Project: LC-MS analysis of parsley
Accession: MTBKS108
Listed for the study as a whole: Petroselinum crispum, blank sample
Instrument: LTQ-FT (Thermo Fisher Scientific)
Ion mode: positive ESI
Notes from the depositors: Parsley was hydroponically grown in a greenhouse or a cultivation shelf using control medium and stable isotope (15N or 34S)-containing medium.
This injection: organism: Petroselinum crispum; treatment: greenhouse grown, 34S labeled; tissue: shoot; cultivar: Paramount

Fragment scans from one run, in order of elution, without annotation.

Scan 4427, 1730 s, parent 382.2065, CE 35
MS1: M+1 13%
mz:
121.0465,142.0463,166.9487,194.0519,218.1472,220.1283,223.1828,236.0289,253.1012,260.2698,307.3750,315.6978,321.3021,328.0185,346.1508,347.2387,354.3098,364.1376
rel_int:
2,4,23,2,3,36,6,53,100,2,3,3,2,3,10,4,4,72

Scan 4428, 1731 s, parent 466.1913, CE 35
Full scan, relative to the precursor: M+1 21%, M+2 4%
mz:
226.8812,261.0439,270.0948,287.2426,305.0932,316.1067,318.8992,320.3009,338.1143,343.3758,347.2964,348.0863,349.1531,364.0975,366.9394,392.0999,449.0981,452.7859
rel_int:
15,25,32,15,46,12,19,37,16,12,18,14,100,13,24,95,74,18

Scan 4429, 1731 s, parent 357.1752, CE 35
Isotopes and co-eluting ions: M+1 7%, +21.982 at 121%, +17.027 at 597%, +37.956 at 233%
mz:
148.8149,173.1752,187.0569,194.1204,204.9984,251.0644,253.3164,265.2585,267.1017,286.3069,292.2411,294.9854,296.2690,310.3201,312.2738,314.6577,321.0312,327.2079
rel_int:
13,11,20,13,11,12,44,16,100,11,30,17,13,26,23,54,11,28

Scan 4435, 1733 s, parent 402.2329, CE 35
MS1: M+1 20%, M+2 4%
mz:
133.0031,195.0647
rel_int:
3,100

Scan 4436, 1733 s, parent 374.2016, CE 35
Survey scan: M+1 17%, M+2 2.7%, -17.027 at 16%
mz:
195.0703,356.1100,356.8491
rel_int:
100,4,27

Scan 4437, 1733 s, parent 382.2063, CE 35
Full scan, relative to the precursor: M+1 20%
mz:
136.9390,166.9803,217.1167,218.1335,219.0342,220.1504,236.0670,253.0062,292.6836,307.1100,311.0455,313.2458,328.4051,329.1182,337.1983,346.8966,363.9996,364.8063
rel_int:
13,62,6,11,4,26,33,100,13,14,3,3,9,4,5,17,38,10

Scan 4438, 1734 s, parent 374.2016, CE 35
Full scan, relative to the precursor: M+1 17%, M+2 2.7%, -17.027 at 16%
mz:
147.0585,195.0497,196.0661,213.1189,228.1642,257.2101,262.1807,271.3128,294.8372,303.1566,307.0386,312.2231,313.0807,315.0656,343.0274,357.1692,357.8950,366.4044
rel_int:
6,88,100,10,4,4,15,7,4,4,4,4,8,7,8,74,21,5

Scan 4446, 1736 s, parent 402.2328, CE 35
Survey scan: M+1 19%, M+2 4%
mz:
133.0270,195.0692
rel_int:
3,100

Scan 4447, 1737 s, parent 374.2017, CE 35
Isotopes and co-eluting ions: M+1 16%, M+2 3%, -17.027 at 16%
mz:
195.0270,356.0587,356.7545
rel_int:
100,3,31

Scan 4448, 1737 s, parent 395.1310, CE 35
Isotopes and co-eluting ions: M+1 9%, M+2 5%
mz:
230.1620,231.0206,232.0757,233.1358,248.2416,265.1331,266.1602,277.2244,291.0342,328.3029,330.2298,331.2548,336.1078,349.1255,350.9767,353.7049,376.7379,377.3947
rel_int:
6,23,17,19,73,100,17,5,6,5,8,5,8,6,11,5,7,21

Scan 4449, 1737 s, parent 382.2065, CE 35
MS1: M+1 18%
mz:
121.0737,137.0996,149.0027,165.0618,167.0128,202.1675,220.1440,236.0735,253.1555,292.0243,293.0639,307.2645,310.7224,328.0305,329.0678,346.1225,346.9247,364.1459
rel_int:
3,38,7,3,100,5,23,29,82,8,13,6,8,4,4,6,40,50

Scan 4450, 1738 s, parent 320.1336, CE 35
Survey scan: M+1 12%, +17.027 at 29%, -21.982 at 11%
mz:
108.8508,139.9017,140.9427,158.0252,182.0702,199.9120,224.0209,261.0123,266.0436,267.1350,284.1232,302.1001,302.8617
rel_int:
4,18,29,100,2,17,5,14,4,7,7,28,11

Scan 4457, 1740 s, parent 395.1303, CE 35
mz:
162.8887,230.1684,231.0057,232.0486,233.1205,248.1820,265.0966,266.1746,277.1016,297.1597,320.1082,330.3523,333.8766,335.2097,336.2747,350.9020,376.1572,377.1516
rel_int:
5,8,22,27,26,55,100,34,9,5,6,8,3,4,18,8,9,36

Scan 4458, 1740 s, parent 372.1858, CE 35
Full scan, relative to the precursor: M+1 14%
mz:
164.0220,165.1192,210.0928,222.8477,258.9665,294.8223,354.2938
rel_int:
9,2,100,2,2,6,9

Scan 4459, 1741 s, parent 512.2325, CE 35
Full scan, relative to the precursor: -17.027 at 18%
mz:
166.0138,287.1959,332.2785,347.2214,349.9306,376.2310,380.3535,383.0580,394.0223,410.7732,423.7648,438.6605,447.5051,468.1314,476.3359,493.7233,494.5056,502.7261
rel_int:
100,40,27,26,63,20,44,21,96,28,26,18,52,39,48,41,86,14

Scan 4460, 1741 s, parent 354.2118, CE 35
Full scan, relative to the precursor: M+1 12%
mz:
129.0714,138.8472,157.0335,169.9654,175.0291,245.9107,249.2994,258.0499,264.2273,267.9144,291.2589,308.9367,313.2154,318.8926,331.2817,336.1488,336.8810,344.8312
rel_int:
14,28,100,10,8,18,7,15,9,8,9,6,49,45,11,84,25,17

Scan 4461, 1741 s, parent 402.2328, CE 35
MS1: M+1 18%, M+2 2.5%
mz:
132.9707,195.0562,196.1196,385.2484
rel_int:
2,100,57,4

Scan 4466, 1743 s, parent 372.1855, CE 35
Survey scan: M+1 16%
mz:
123.8476,164.1051,165.1061,165.9469,192.0120,193.0847,210.1328,222.7913,295.0335,310.1904,326.2708,326.9980,336.2029,353.3142,354.3882,355.0462
rel_int:
3,14,10,2,3,3,100,4,15,3,2,5,2,2,14,5

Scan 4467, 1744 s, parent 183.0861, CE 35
mz:
68.9870,98.9713,104.9683,110.9200,128.9809,141.8710,147.0367,155.0925,164.9850
rel_int:
4,3,2,3,11,22,60,2,100

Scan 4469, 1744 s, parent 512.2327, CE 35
mz:
166.0575,232.1038,296.8137,343.8356,350.1516,352.0392,379.9495,393.1844,394.1158,413.1587,420.7094,447.1317,448.3830,458.2013,468.1479,475.8498,493.8393,494.4533
rel_int:
100,6,4,7,24,7,15,5,26,6,4,6,8,7,6,4,21,8

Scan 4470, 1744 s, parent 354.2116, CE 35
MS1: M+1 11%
mz:
129.1331,139.1599,156.9139,174.9795,213.9262,221.9356,244.0018,257.7950,267.9644,290.9600,308.1606,310.1774,311.2341,313.3200,318.8715,320.8456,336.1957,336.9763
rel_int:
21,15,88,17,18,14,15,31,16,33,41,30,21,72,28,16,100,27

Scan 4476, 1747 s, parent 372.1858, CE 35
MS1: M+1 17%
mz:
114.9096,123.9429,127.0954,150.0301,160.0839,165.0470,192.8044,210.0902,222.8337,292.9440,295.1057,312.2643,318.3432,326.8404,336.9775,341.3528,354.2079,354.8342
rel_int:
8,8,4,3,4,33,9,100,18,4,61,6,3,24,4,3,24,45

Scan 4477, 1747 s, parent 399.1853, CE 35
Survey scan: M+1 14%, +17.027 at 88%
mz:
203.7746,220.0542,234.2212,236.9777,248.2280,262.0140,267.1220,312.7354,334.9367,336.1379,336.9807,341.1155,351.3331,355.2954,357.2218,371.3162,381.2735,382.0911
rel_int:
16,12,8,48,15,10,23,8,10,10,10,30,12,23,14,16,100,13

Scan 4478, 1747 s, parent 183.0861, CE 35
mz:
68.9595,98.9604,110.8828,129.0067,147.0767,164.9223
rel_int:
3,3,3,11,62,100

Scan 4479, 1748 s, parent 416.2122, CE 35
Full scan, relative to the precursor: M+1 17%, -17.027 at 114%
mz:
163.0611,190.9897,209.0999
rel_int:
11,10,100

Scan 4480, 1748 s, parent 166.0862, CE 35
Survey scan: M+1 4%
mz:
119.9875,148.9001
rel_int:
100,4

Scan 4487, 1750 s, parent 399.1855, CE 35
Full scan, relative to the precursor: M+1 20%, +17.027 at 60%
mz:
180.0681,215.2294,219.0059,235.0248,237.1906,267.1956,270.0125,295.2309,308.6895,337.1283,341.1730,353.3096,371.1921,374.7988,381.2051,382.1172,390.1725,391.4270
rel_int:
10,8,11,18,46,20,43,8,28,8,22,24,19,9,100,10,25,14

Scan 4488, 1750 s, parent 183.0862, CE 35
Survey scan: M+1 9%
mz:
68.9840,98.9827,110.9881,129.0275,142.0008,146.9400,164.9306
rel_int:
3,2,3,10,21,56,100

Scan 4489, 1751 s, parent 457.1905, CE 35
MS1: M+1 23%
mz:
141.0715,159.0802,162.9095,250.0855,277.0552,280.2402,280.9296,294.0457,295.1052,302.9353,320.7483,338.8040,348.3938,397.3816,410.7652,421.4897,437.0211,439.1064
rel_int:
2,2,7,3,10,4,7,4,5,4,43,45,3,5,2,2,2,100

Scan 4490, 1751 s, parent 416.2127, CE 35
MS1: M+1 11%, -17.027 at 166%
mz:
162.9816,191.0228,208.9706,218.9664
rel_int:
11,11,100,3

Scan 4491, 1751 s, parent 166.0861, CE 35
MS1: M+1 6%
mz:
119.9704,148.9245
rel_int:
100,4

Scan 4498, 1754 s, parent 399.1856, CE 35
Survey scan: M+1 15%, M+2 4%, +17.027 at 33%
mz:
166.0415,193.0161,219.1031,223.9384,267.2069,272.0816,273.1504,283.1252,309.0831,311.0385,324.2729,326.1745,327.2142,354.3830,371.4494,381.2315,382.1073,384.1071
rel_int:
8,6,19,7,13,7,10,6,12,8,13,9,10,11,9,100,18,9

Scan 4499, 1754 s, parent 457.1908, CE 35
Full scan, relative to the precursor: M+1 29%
mz:
145.0401,276.9903,280.9500,295.3289,320.8351,338.7640,411.4775,438.2811,439.2528
rel_int:
3,7,8,7,14,22,2,5,100

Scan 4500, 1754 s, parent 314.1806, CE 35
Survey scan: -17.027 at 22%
mz:
128.0393,133.9443,135.0229,136.0629,168.1443,211.9336,233.8749,255.2733,268.2413,269.9190,271.1512,273.0995,277.9756,296.2502,296.8778,299.0386,299.9916,304.9646
rel_int:
3,6,20,5,11,3,5,3,8,7,11,4,4,100,63,3,6,7

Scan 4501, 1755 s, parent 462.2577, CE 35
mz:
135.0030,166.0293,195.0439,207.0309,219.0325,236.9273,296.7554,345.0822,363.1414,381.1505,426.3654,444.3042
rel_int:
2,78,10,2,87,9,6,19,18,31,9,100

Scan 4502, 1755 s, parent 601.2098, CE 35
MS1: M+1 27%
mz:
237.2569,339.3726,357.2262,364.0841,419.1466,436.0530,439.2633,443.1347,469.3141,472.1977,478.4023,482.9477,541.0437,556.9299,563.3145,582.5851,583.2981
rel_int:
2,3,3,2,6,4,100,2,6,10,8,3,3,2,3,3,12

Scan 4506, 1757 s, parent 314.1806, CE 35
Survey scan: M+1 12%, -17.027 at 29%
mz:
106.9986,135.0453,146.9490,167.8458,236.0206,248.0735,255.1842,268.1143,269.1386,270.0339,271.1598,279.0620,282.1884,284.1840,286.2857,295.0855,296.2247,296.9541
rel_int:
3,16,2,14,3,4,4,10,4,4,15,4,2,2,24,6,80,100

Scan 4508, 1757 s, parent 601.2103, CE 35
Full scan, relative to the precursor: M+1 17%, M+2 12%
mz:
329.2521,379.1942,415.1653,423.1478,424.3202,425.3431,426.4850,439.2380,440.2017,449.4913,472.2079,486.5057,509.4868,527.1428,535.2903,556.7735,565.2416,583.1193
rel_int:
4,3,9,5,7,6,4,100,8,5,11,15,5,5,3,5,5,54

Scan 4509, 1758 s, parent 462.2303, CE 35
mz:
134.9003,165.9857,195.1203,219.0147,236.8617,296.7630,327.0822,345.0606,363.0136,381.0799,426.2769,444.1972
rel_int:
3,85,5,79,10,7,2,15,17,39,9,100

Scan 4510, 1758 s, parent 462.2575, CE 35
mz:
134.9811,166.0915,195.0956,219.0406,236.2704,237.0431,296.8946,345.1302,363.1161,381.1999,426.1832,444.1378
rel_int:
3,100,6,68,3,5,6,20,13,30,6,87

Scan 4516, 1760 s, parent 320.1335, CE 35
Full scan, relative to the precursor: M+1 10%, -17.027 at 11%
mz:
108.9552,140.9319,157.0044,158.0172,180.1235,207.1147,231.0187,259.9638,261.0348,266.9248,284.0964,302.3192,302.9884
rel_int:
11,100,4,9,6,2,2,3,16,26,3,19,45

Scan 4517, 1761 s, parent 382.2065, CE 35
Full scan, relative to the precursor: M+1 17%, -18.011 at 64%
mz:
120.9765,131.0538,133.0429,166.9706,174.9287,184.8687,220.0891,253.0044,275.0392,293.2468,311.1282,318.3368,329.0611,336.2381,344.0876,354.0353,364.1585,365.2322
rel_int:
3,10,9,36,7,8,100,6,5,4,14,4,12,5,4,7,43,4

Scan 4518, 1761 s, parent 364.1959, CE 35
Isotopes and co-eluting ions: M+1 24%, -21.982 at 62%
mz:
121.0298,167.0351,172.9992,184.0085,185.1161,200.1989,202.1177,204.0649,206.1766,215.2330,226.2723,310.0444,311.1047,318.0750,320.1652,327.9138,346.1115,347.0560
rel_int:
12,37,4,11,100,6,12,7,5,7,12,7,9,8,27,7,28,9

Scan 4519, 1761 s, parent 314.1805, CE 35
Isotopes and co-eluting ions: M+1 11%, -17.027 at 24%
mz:
109.9153,133.0215,134.8929,136.0535,168.0558,179.1931,180.9600,184.0176,226.1063,243.9478,256.2086,269.2788,270.1688,271.2778,278.0549,299.1714,300.0934,305.8041
rel_int:
7,8,100,11,16,7,8,9,8,8,7,8,8,29,16,11,34,25

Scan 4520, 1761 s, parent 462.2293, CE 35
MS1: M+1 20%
mz:
134.9615,166.0032,193.0946,195.0688,207.0749,218.9991,236.0362,236.9634,269.1086,296.7875,327.1960,345.1674,363.1048,380.9638,426.3192,444.1654,452.7491
rel_int:
2,100,3,6,3,72,2,8,3,9,3,13,11,35,6,91,2

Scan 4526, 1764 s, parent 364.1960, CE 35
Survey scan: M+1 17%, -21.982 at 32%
mz:
148.9823,167.0589,184.1928,185.1170,190.9460,202.1628,208.9216,241.2098,248.9682,250.8240,259.0261,262.0067,278.0257,302.0656,311.1516,320.1069,344.1697,346.0614
rel_int:
23,84,10,100,11,52,11,10,7,7,8,10,15,8,22,10,9,58

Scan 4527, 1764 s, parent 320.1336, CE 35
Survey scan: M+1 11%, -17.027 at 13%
mz:
108.9488,140.9882,157.0833,158.0905,180.0026,261.1966,266.9800,301.6874,302.2888,303.0343
rel_int:
12,100,4,9,9,25,28,7,18,44

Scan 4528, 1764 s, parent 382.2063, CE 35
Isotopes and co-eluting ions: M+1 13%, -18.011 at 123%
mz:
121.1516,131.0189,133.1588,148.9426,157.1266,167.0045,174.9137,185.1339,216.8534,220.1311,292.9635,311.1765,329.2782,346.2335,347.2159,364.2241,365.1291,373.2471
rel_int:
4,16,13,9,4,26,9,4,7,100,7,10,6,8,5,31,14,5

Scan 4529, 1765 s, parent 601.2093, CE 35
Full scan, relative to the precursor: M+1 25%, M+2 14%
mz:
423.4885,424.3870,425.1888,436.0947,439.2799,440.2037,472.0573,481.1690,486.2231,512.1743,515.3880,526.1155,539.6110,548.7914,557.3710,583.2903
rel_int:
2,8,3,2,100,5,5,2,19,2,3,4,3,2,4,13

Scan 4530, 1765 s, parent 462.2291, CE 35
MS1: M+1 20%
mz:
135.0901,166.0519,193.0086,195.1853,206.8725,219.0370,237.0577,269.2816,296.9821,301.2436,344.9878,362.4391,363.1755,380.9644,426.4420,444.2266
rel_int:
5,100,3,3,2,40,3,2,4,3,9,2,7,20,2,56

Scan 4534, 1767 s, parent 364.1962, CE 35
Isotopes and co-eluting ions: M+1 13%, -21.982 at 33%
mz:
121.0231,167.1051,185.0516,202.1470,251.1884,265.2628,277.3017,278.2348,296.7684,299.7045,310.1091,311.1424,328.0991,329.2107,334.2123,345.3915,346.1249,346.8172
rel_int:
19,59,100,70,12,16,11,25,10,13,14,19,24,12,14,13,37,12

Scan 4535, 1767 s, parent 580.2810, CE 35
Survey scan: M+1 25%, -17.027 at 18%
mz:
239.1081,400.8912,562.5240
rel_int:
100,7,2

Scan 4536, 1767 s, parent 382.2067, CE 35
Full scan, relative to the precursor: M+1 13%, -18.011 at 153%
mz:
113.9764,131.0121,167.1550,175.0094,179.0810,185.1178,220.2067,221.1011,249.0953,252.9690,310.7094,337.1817,340.9395,344.1140,346.3533,364.2139,373.2842,375.7345
rel_int:
4,7,17,13,4,14,100,7,5,6,6,4,5,4,7,48,10,5

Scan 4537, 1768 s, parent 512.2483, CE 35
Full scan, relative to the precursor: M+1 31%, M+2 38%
mz:
166.0587,336.2607,493.8880
rel_int:
100,2,4

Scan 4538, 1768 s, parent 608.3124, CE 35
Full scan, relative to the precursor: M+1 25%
mz:
239.1845,446.3719
rel_int:
100,2

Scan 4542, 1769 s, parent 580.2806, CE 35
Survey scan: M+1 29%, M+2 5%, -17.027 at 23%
mz:
239.0741,400.4219,401.0228
rel_int:
100,3,3

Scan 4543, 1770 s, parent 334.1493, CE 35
mz:
137.0002,274.9871,288.0019,316.0745
rel_int:
100,2,2,8

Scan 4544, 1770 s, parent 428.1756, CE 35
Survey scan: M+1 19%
mz:
144.8352,162.9196,176.8951,266.0170,302.8189,319.3978,320.2306,320.8988,338.7485,356.0984,375.1581,392.9682,410.1916,419.3234
rel_int:
4,11,5,4,6,4,11,100,84,4,2,2,4,3

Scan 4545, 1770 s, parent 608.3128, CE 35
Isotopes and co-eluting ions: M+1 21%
mz:
239.0418
rel_int:
100

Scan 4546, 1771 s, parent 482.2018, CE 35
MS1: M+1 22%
mz:
165.9891,320.1042,350.2440,364.0719,422.2287,451.8383,458.7652,464.1082,465.1856
rel_int:
100,9,2,5,2,3,2,24,4

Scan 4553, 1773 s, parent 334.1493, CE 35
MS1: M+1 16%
mz:
136.9122,180.0477,316.3192
rel_int:
100,3,3

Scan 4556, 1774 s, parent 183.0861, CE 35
mz:
68.9535,99.0391,110.9826,128.9596,141.8709,147.0464,164.9326
rel_int:
4,3,3,12,15,64,100

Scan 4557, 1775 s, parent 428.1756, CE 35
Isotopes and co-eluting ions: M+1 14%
mz:
144.9092,162.8675,217.0089,252.0992,266.1873,284.8391,302.7414,320.2264,320.9589,338.2528,338.9604,356.2127,375.1454,409.2653,410.2262,411.0887
rel_int:
6,16,5,3,5,2,5,29,100,23,91,4,2,4,6,2

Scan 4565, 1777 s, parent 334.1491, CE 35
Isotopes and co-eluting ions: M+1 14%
mz:
137.0089,180.0031,316.1722
rel_int:
100,3,3

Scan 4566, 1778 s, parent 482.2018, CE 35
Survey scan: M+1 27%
mz:
165.9611,320.1326,463.7350
rel_int:
100,4,8

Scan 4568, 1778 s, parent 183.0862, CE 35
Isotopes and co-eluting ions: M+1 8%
mz:
68.8954,98.8791,110.9613,128.9850,141.8779,146.9948,165.0078
rel_int:
4,2,3,11,14,57,100

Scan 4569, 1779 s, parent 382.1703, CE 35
mz:
167.0746,174.8913,202.1714,220.1385,249.1804,310.6900,346.2044,364.2972
rel_int:
7,6,2,100,2,4,5,19

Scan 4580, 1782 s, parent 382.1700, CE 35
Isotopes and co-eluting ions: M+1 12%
mz:
167.1352,174.7907,202.0166,220.0537,310.7383,346.1492,363.6621,364.2852
rel_int:
7,3,5,100,2,5,2,13

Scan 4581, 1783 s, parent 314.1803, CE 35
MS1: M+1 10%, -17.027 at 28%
mz:
134.8626,152.0486,233.1183,254.2768,268.2182,269.0366,271.1969,272.8340,278.2584,278.9562,286.3518,294.9325,296.1992,296.9265,299.9096
rel_int:
45,3,3,5,5,4,6,3,2,10,19,4,65,100,6

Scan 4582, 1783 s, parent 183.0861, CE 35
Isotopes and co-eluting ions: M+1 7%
mz:
68.9603,99.0070,110.9587,129.0039,141.8250,147.0614,164.9321
rel_int:
4,3,3,10,14,58,100

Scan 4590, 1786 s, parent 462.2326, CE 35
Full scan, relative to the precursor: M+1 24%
mz:
135.0310,165.9550,296.8435
rel_int:
5,100,6

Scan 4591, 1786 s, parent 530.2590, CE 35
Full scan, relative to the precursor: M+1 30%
mz:
165.9829,167.0307,311.0717,512.1420
rel_int:
100,17,9,4

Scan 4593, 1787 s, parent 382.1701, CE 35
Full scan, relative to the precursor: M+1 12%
mz:
136.0280,167.0608,202.0522,220.1307,346.4211,364.2777,365.0531
rel_int:
5,3,3,100,4,23,3

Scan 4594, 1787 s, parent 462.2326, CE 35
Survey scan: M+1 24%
mz:
135.0067,166.0074,167.1077,287.0123,296.8183,297.9109,301.1722,317.3432,348.2016,417.4828,445.2091
rel_int:
4,100,70,3,4,2,5,3,3,3,34
